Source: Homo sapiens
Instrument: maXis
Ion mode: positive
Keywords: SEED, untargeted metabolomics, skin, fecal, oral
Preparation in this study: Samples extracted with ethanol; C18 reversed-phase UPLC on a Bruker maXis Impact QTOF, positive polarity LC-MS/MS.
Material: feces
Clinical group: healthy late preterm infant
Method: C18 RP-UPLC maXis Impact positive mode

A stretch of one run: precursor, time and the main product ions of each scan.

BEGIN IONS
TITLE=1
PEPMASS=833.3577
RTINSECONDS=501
833.356 100
357.071 12
356.073 7
355.076 5
358.074 4
337.110 4
285.013 3
184.074 3
831.529 2
365.141 2
147.049 2
END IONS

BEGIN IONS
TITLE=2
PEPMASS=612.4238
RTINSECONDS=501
612.422 100
609.349 5
610.353 3
269.142 2
117.093 2
315.103 2
609.414 2
175.136 2
180.991 1
283.266 1
337.103 1
563.378 1
331.093 1
186.122 1
259.034 1
389.259 1
275.036 1
610.299 1
331.211 1
505.345 1
233.185 1
END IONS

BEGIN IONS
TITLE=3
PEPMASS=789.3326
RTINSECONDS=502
789.330 100
356.079 7
357.074 7
184.076 6
337.107 4
358.072 3
355.070 2
445.246 1
605.558 1
786.497 1
787.428 1
365.139 1
149.047 1
END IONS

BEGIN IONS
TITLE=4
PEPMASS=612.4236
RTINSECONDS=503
612.423 100
117.092 4
609.341 3
389.254 2
610.346 2
315.101 2
175.136 2
283.267 2
180.992 2
563.382 2
505.338 1
269.138 1
233.179 1
337.111 1
313.203 1
609.411 1
331.210 1
447.299 1
186.129 1
429.288 1
275.029 1
409.129 1
265.121 1
287.105 1
389.173 1
255.161 1
87.042 1
332.218 1
99.082 1
END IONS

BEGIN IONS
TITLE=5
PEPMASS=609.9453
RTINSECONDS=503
117.092 100
175.135 53
607.423 41
389.258 38
447.300 36
233.176 36
331.217 31
505.340 31
186.128 30
563.377 26
180.991 23
115.076 22
337.108 21
313.206 21
234.182 21
157.108 18
265.122 17
564.386 17
409.129 16
607.320 16
99.082 16
267.164 14
END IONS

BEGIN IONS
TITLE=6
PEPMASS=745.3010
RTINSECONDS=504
745.302 100
357.071 8
356.077 4
358.067 4
355.077 2
147.051 2
337.108 2
365.138 2
155.113 2
505.286 2
742.480 2
END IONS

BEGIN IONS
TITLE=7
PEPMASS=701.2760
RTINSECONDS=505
701.276 100
357.072 5
699.454 4
505.294 3
337.107 2
END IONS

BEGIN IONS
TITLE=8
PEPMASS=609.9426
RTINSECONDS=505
447.293 100
355.077 90
117.090 85
233.177 66
607.424 61
175.135 60
389.256 55
180.994 53
337.110 48
563.381 46
157.109 43
356.074 39
331.213 38
186.125 36
189.099 32
606.905 31
371.239 29
357.070 28
115.075 28
329.175 27
310.164 25
505.345 25
607.304 23
429.289 22
END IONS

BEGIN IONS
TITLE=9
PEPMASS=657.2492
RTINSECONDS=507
657.248 100
338.113 8
340.119 7
655.450 5
337.106 5
611.414 4
357.071 3
339.113 3
END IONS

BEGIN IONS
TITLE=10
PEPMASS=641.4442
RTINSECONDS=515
641.443 100
175.135 3
117.091 2
639.400 2
337.108 2
186.127 2
389.258 1
447.298 1
233.179 1
325.203 1
563.389 1
545.373 1
313.200 1
505.342 1
638.443 1
639.469 1
621.427 1
189.116 1
564.389 1
115.076 1
133.087 1
END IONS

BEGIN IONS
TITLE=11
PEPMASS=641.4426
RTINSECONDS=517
641.444 100
175.135 2
389.255 2
117.092 2
447.298 2
325.201 2
337.107 1
621.423 1
233.178 1
331.215 1
505.341 1
313.199 1
448.305 1
563.386 1
639.385 1
371.249 1
186.129 1
639.905 1
157.109 1
118.096 1
506.347 1
END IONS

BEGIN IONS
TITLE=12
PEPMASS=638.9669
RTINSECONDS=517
117.092 100
447.299 78
175.136 73
389.255 72
621.424 48
233.176 44
313.203 42
505.344 40
337.108 34
563.376 32
255.160 27
186.124 27
157.103 24
99.080 22
365.142 21
371.248 21
81.032 20
331.218 20
325.202 18
637.449 18
390.254 18
506.344 17
503.321 17
637.328 17
118.095 16
108.086 16
END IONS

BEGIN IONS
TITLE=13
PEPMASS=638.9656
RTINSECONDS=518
447.302 100
175.135 95
117.093 91
389.255 59
157.106 55
505.339 52
621.426 47
233.178 44
337.108 41
325.203 41
186.126 40
563.390 35
331.213 35
637.434 30
637.366 27
313.203 26
115.076 26
545.363 24
99.081 23
636.503 22
176.138 20
371.249 20
59.052 20
622.425 19
215.152 18
81.032 18
END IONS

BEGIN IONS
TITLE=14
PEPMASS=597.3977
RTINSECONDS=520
597.398 100
574.394 11
337.104 6
595.332 5
261.132 5
87.044 5
575.409 4
END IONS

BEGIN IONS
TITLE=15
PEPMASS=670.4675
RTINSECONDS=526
670.465 100
117.093 4
389.253 3
175.136 3
337.105 2
233.182 2
325.199 1
667.458 1
667.525 1
157.105 1
668.439 1
447.304 1
338.116 1
118.094 1
365.151 1
END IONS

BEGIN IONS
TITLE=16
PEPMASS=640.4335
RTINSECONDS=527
640.437 100
337.111 15
637.380 7
115.076 6
365.144 5
637.444 5
325.200 4
637.512 4
590.403 3
END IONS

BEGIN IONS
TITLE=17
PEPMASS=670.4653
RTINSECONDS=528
670.465 100
117.091 3
186.127 2
505.340 2
175.134 2
389.252 2
313.204 1
447.299 1
621.429 1
563.394 1
661.464 1
531.372 1
331.220 1
365.141 1
337.107 1
564.393 1
667.534 1
667.444 1
668.408 1
619.408 1
563.323 1
325.204 1
END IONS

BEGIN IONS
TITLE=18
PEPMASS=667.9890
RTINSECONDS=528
175.135 100
117.092 90
389.253 67
447.296 66
505.341 61
563.380 51
621.430 41
331.211 36
233.177 35
665.434 34
157.125 32
186.127 25
157.101 23
313.204 22
503.324 19
506.341 19
666.455 19
291.221 18
115.078 18
564.384 18
99.082 16
390.262 16
234.187 15
158.126 15
371.246 14
337.111 13
244.168 13
662.463 13
END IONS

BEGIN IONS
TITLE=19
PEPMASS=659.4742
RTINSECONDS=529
117.092 100
175.135 60
389.255 54
447.300 47
563.382 40
505.341 40
233.179 27
448.303 25
621.428 25
313.203 24
157.105 21
115.076 19
506.346 19
331.215 17
255.159 17
371.248 14
108.087 13
87.044 11
622.432 11
390.259 11
564.384 11
429.288 10
99.079 10
503.326 9
186.127 9
159.140 9
561.362 8
445.285 8
81.031 7
337.107 7
487.331 7
184.077 7
391.261 7
619.395 7
291.219 7
137.108 7
END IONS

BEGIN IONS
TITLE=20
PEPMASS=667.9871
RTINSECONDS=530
117.092 100
447.295 78
389.253 67
505.337 67
563.382 64
233.179 63
175.135 60
621.419 56
157.106 50
186.128 46
313.201 45
331.218 30
603.414 30
115.075 24
337.109 24
365.143 22
390.264 21
371.245 19
215.148 19
545.369 18
176.137 18
561.362 17
665.455 17
665.399 16
448.296 16
314.203 16
622.433 15
632.184 15
506.342 15
619.405 15
END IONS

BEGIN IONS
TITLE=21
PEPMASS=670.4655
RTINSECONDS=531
670.466 100
117.092 3
389.257 2
563.382 2
447.297 2
313.201 2
505.340 2
175.135 2
621.425 1
186.127 1
407.209 1
331.212 1
157.106 1
233.175 1
115.076 1
506.340 1
371.243 1
END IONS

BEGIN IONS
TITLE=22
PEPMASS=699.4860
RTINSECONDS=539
699.486 100
117.092 4
447.296 3
505.339 3
389.253 3
697.493 3
175.135 2
679.472 2
337.109 2
311.298 2
563.377 1
157.104 1
621.424 1
331.217 1
371.249 1
186.125 1
157.127 1
184.072 1
313.196 1
564.384 1
176.142 1
233.177 1
291.227 1
338.112 1
255.154 1
115.079 1
448.296 1
END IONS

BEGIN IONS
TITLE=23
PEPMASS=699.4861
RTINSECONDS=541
699.485 100
117.091 3
447.298 3
505.340 3
175.135 3
389.252 2
233.179 2
313.201 1
621.422 1
563.383 1
679.467 1
697.491 1
186.126 1
448.302 1
99.081 1
157.106 1
331.212 1
157.125 1
564.384 1
679.420 1
255.160 1
371.241 1
622.434 1
115.078 1
176.141 1
273.188 1
184.074 1
215.146 1
END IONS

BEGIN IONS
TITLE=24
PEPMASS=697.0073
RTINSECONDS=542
117.092 100
175.134 89
389.255 62
447.299 59
505.340 58
233.177 55
563.379 48
679.465 38
621.426 36
186.126 34
694.467 33
695.476 30
693.458 28
331.215 26
115.076 25
244.169 22
99.081 22
371.245 21
176.139 20
157.105 19
157.125 19
313.202 19
291.217 17
448.298 17
503.322 17
622.426 15
693.515 14
215.145 14
564.382 13
445.287 13
137.107 13
661.456 12
506.350 11
390.262 11
680.472 11
561.368 11
END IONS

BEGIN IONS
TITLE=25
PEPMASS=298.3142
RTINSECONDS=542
298.314 100
85.102 4
END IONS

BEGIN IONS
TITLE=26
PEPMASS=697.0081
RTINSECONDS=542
117.092 100
175.134 96
505.343 94
447.299 64
389.257 63
693.463 55
563.381 54
621.423 47
157.124 47
186.126 42
313.202 39
679.471 35
694.470 33
331.212 32
695.476 31
157.107 31
233.178 29
115.076 28
564.384 21
390.264 21
176.139 20
448.297 19
215.147 18
506.344 17
680.460 16
371.247 16
487.336 16
619.406 15
337.108 14
291.218 14
255.161 13
99.082 13
429.287 11
END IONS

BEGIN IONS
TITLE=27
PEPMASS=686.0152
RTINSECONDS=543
117.092 100
447.297 95
505.338 76
175.135 67
389.256 64
563.382 61
621.427 50
115.076 49
331.213 39
233.177 31
679.459 28
99.081 27
157.121 27
448.302 20
313.201 19
371.243 18
445.281 17
429.286 13
390.255 13
545.371 13
622.430 13
564.385 13
81.033 12
273.169 12
255.156 12
506.341 11
337.109 11
387.240 11
108.086 11
561.367 11
503.319 11
619.417 11
87.045 10
487.329 9
621.385 9
680.467 9
END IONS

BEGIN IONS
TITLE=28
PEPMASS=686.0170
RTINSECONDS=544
117.091 100
389.254 73
115.076 68
175.135 65
447.297 65
505.342 42
563.383 39
621.423 38
679.469 28
313.202 28
331.216 22
157.104 22
99.081 22
157.124 21
371.247 19
186.126 18
108.087 16
448.298 14
561.360 14
622.434 14
233.179 13
545.373 12
255.159 12
487.334 12
503.329 12
680.465 11
564.389 10
445.280 10
643.196 10
387.233 10
506.348 8
87.045 8
215.168 7
677.451 7
337.110 7
390.254 7
END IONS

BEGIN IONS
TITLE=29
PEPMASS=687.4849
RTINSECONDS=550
684.962 100
684.462 91
115.077 48
685.465 40
387.234 17
445.286 13
117.092 9
311.189 8
185.116 8
99.081 8
685.958 7
231.160 7
173.119 6
233.170 6
329.202 5
447.305 5
661.457 4
255.151 4
156.098 4
503.321 4
501.302 4
END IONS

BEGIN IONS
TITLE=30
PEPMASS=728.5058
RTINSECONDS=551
728.506 100
725.506 19
726.175 19
725.839 19
726.506 6
724.978 4
505.342 4
117.094 3
389.252 3
447.298 3
157.104 2
175.136 2
726.850 2
563.381 2
725.399 2
726.092 2
337.113 2
725.977 2
622.431 1
621.426 1
724.926 1
233.180 1
390.261 1
599.431 1
679.466 1
186.126 1
564.387 1
725.275 1
448.300 1
725.728 1
371.245 1
END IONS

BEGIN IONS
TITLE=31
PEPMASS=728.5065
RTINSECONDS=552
728.506 100
725.838 11
725.504 10
726.175 10
117.093 5
726.507 4
447.298 3
505.336 3
389.257 3
175.137 3
563.384 2
186.126 2
621.423 2
724.978 2
157.106 2
726.841 2
331.215 2
313.202 1
448.302 1
679.472 1
233.178 1
337.111 1
371.249 1
622.432 1
215.145 1
564.387 1
115.077 1
726.616 1
506.341 1
725.757 1
255.159 1
END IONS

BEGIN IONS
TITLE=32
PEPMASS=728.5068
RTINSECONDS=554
728.507 100
725.841 7
725.506 5
726.176 5
389.254 4
447.298 3
505.342 3
117.091 3
726.510 3
563.381 3
175.135 2
621.426 2
679.465 2
157.105 1
233.177 1
313.201 1
331.214 1
724.979 1
186.126 1
726.843 1
448.305 1
215.149 1
564.387 1
506.343 1
622.425 1
99.080 1
390.257 1
244.168 1
115.077 1
END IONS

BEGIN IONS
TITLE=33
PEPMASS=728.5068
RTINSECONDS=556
728.506 100
725.839 8
725.506 7
726.174 5
447.297 4
389.256 3
505.338 3
337.108 3
726.508 3
621.426 2
563.382 2
679.466 2
117.091 2
186.126 2
175.135 2
157.105 1
726.841 1
331.215 1
313.200 1
564.384 1
506.343 1
233.177 1
115.076 1
99.081 1
448.302 1
622.427 1
680.474 1
81.031 1
244.169 1
390.258 1
503.323 1
END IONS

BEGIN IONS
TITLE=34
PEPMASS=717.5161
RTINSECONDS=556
117.092 100
447.299 91
389.255 83
175.135 68
621.423 66
505.340 62
563.381 54
115.076 46
679.467 45
157.104 36
331.212 31
233.176 29
448.297 28
313.201 28
186.126 27
157.125 26
371.247 24
680.470 21
564.388 19
81.031 19
99.081 19
506.338 18
622.428 18
445.282 17
387.238 16
503.320 15
677.454 15
108.087 14
467.314 14
255.161 13
561.367 13
390.261 12
87.043 12
438.293 11
619.404 11
525.358 11
END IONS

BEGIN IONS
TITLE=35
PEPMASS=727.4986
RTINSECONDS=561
727.497 100
725.839 98
725.506 80
724.401 27
725.407 8
447.298 6
679.467 6
409.772 5
438.298 4
668.346 4
115.075 4
380.249 4
621.425 4
409.272 4
525.353 4
END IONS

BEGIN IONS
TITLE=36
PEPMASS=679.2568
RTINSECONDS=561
365.140 100
337.109 55
366.144 22
338.112 10
184.077 7
END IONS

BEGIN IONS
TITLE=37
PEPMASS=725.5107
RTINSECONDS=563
725.505 100
723.400 66
667.335 13
679.463 10
447.297 9
621.424 8
467.313 8
438.297 7
409.271 7
117.091 7
467.814 7
438.791 6
496.338 6
115.076 6
593.335 6
380.248 5
563.384 5
175.134 5
496.843 5
157.124 5
409.778 4
505.343 4
525.359 4
389.255 4
337.109 4
583.388 3
186.126 3
622.430 3
525.856 3
554.380 3
621.332 3
END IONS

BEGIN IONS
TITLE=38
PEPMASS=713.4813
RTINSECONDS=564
713.483 100
117.092 9
175.134 8
87.044 8
679.463 6
108.087 6
157.123 6
389.255 5
621.430 5
447.296 5
505.339 5
186.127 5
137.107 4
115.076 4
563.378 4
710.430 3
233.177 3
496.333 3
409.277 3
690.971 3
337.104 3
99.081 3
690.477 3
195.149 3
313.199 2
467.310 2
417.246 2
81.030 2
445.272 2
380.249 2
503.326 2
166.132 2
545.371 2
622.428 2
371.234 2
448.306 2
END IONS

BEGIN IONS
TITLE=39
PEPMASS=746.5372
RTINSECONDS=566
117.092 100
447.297 98
505.338 90
175.134 90
389.255 82
563.382 61
621.425 58
186.127 45
331.213 41
233.177 40
157.123 38
679.466 37
737.509 34
157.106 34
115.076 33
448.301 28
313.201 26
564.385 24
99.081 21
390.256 21
506.340 20
622.427 20
108.087 18
680.469 18
619.411 16
738.514 16
445.283 15
371.246 14
215.167 14
561.366 14
291.219 13
503.326 12
487.330 12
87.045 9
215.146 9
719.492 9
END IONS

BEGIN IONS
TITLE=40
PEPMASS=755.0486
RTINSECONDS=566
447.297 100
117.092 92
505.340 82
389.253 81
175.134 79
621.425 69
563.381 68
233.177 50
679.467 49
157.105 47
186.126 40
737.506 33
215.149 32
313.201 31
564.385 31
331.211 30
157.124 30
622.426 27
680.470 25
738.512 23
115.076 21
506.346 20
244.168 19
371.246 19
99.081 18
448.306 18
503.326 17
87.044 13
753.500 13
390.261 13
273.192 11
387.238 11
619.405 11
751.438 10
END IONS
